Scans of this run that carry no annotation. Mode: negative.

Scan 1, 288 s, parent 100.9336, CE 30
Mass	rel. int.
73.030	93
100.934	10000

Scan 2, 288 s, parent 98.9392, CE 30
Mass	rel. int.
45.067	69
55.019	364
56.084	61
71.014	185
98.939	10000

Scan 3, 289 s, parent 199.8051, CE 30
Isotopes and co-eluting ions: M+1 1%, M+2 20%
Mass	rel. int.
99.926	205
155.145	223
156.103	118
162.839	5005
164.836	4705
199.805	10000

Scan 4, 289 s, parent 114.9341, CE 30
Mass	rel. int.
71.014	51
97.931	180
114.934	10000

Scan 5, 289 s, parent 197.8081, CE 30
Mass	rel. int.
160.842	2671
162.839	7085
197.808	10000

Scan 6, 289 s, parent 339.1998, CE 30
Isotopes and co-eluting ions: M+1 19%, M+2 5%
Mass	rel. int.
338.762	69
339.200	10000
339.308	67

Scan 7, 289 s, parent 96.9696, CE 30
Mass	rel. int.
78.959	9448
96.970	10000

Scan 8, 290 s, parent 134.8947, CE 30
Mass	rel. int.
134.048	107
134.868	350
134.895	10000
134.922	75
135.031	105

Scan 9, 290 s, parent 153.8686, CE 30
Mass	rel. int.
48.918	78
82.030	95
109.030	107
112.040	131
122.116	90
131.033	91
153.869	10000

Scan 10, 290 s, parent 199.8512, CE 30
Mass	rel. int.
99.926	651
155.144	412
156.104	212
162.839	10000
164.836	8968
199.851	8688

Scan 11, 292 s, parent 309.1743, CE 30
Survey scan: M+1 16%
Mass	rel. int.
96.960	411
100.861	97
118.145	107
160.169	110
199.851	1131
200.851	222
208.825	119
266.151	134
291.196	425
295.751	117
309.173	10000

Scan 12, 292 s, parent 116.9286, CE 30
Mass	rel. int.
73.029	62
99.926	214
116.929	10000

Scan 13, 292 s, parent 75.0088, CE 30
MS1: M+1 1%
Mass	rel. int.
47.014	114
72.993	171
75.009	10000

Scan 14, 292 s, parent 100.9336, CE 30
Mass	rel. int.
73.030	82
100.934	10000

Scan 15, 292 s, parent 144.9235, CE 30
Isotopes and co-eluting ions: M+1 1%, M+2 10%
Mass	rel. int.
100.934	10000
101.934	250

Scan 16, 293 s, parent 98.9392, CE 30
Mass	rel. int.
55.019	432
71.014	138
84.942	56
98.939	10000

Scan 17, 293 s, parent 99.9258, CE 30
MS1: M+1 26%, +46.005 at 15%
Mass	rel. int.
50.006	110
73.029	268
83.931	272
99.926	10000

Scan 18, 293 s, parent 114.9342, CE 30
Mass	rel. int.
97.931	181
114.934	10000

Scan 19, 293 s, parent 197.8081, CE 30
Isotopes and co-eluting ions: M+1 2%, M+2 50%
Mass	rel. int.
160.842	2795
162.839	7178
197.808	10000

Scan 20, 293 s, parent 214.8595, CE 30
Mass	rel. int.
59.014	4197
79.042	280
110.916	258
114.934	2164
116.929	2390
125.873	261
133.911	247
145.834	244
197.857	9917
197.880	435
214.859	10000

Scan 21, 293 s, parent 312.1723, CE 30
Mass	rel. int.
54.015	105
55.974	114
100.934	2251
116.929	108
119.947	104
134.048	153
144.924	689
164.838	122
199.851	228
200.856	376
293.213	401
294.216	271
301.751	101
312.172	10000

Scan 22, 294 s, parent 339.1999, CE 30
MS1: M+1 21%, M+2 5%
Mass	rel. int.
199.851	52
339.199	10000

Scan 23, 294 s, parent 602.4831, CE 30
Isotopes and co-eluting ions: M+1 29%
Mass	rel. int.
66.944	455
170.919	61
226.021	64
255.234	100
547.888	75
602.483	10000

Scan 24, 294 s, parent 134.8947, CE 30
Mass	rel. int.
134.047	107
134.868	312
134.895	10000
134.922	78
135.031	96

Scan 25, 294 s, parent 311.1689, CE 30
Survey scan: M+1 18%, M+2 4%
Mass	rel. int.
183.012	56
199.851	117
275.201	61
293.212	161
311.169	10000

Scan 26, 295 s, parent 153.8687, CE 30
Mass	rel. int.
82.030	89
144.996	84
147.865	79
149.835	82
153.869	10000

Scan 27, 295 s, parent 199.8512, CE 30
Mass	rel. int.
99.926	484
162.839	10000
164.836	8832
199.851	8625

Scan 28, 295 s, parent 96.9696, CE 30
Mass	rel. int.
53.076	229
69.035	292
78.959	8687
96.970	10000

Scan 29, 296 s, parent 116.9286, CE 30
Mass	rel. int.
73.030	52
99.926	181
116.929	10000

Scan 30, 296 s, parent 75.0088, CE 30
Mass	rel. int.
47.014	86
72.993	170
75.009	10000

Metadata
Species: Lacticaseibacillus casei
Instrument: Thermo Orbitrap Exploris 120
Time: 2 hours
Treatment: hydrogen peroxide oxidative stress
Method: negative ion mode, reversed phase
Dose: 1.5 mM
Genotype: evolved strain
Material: bacterial cells
Medium: MRS
Data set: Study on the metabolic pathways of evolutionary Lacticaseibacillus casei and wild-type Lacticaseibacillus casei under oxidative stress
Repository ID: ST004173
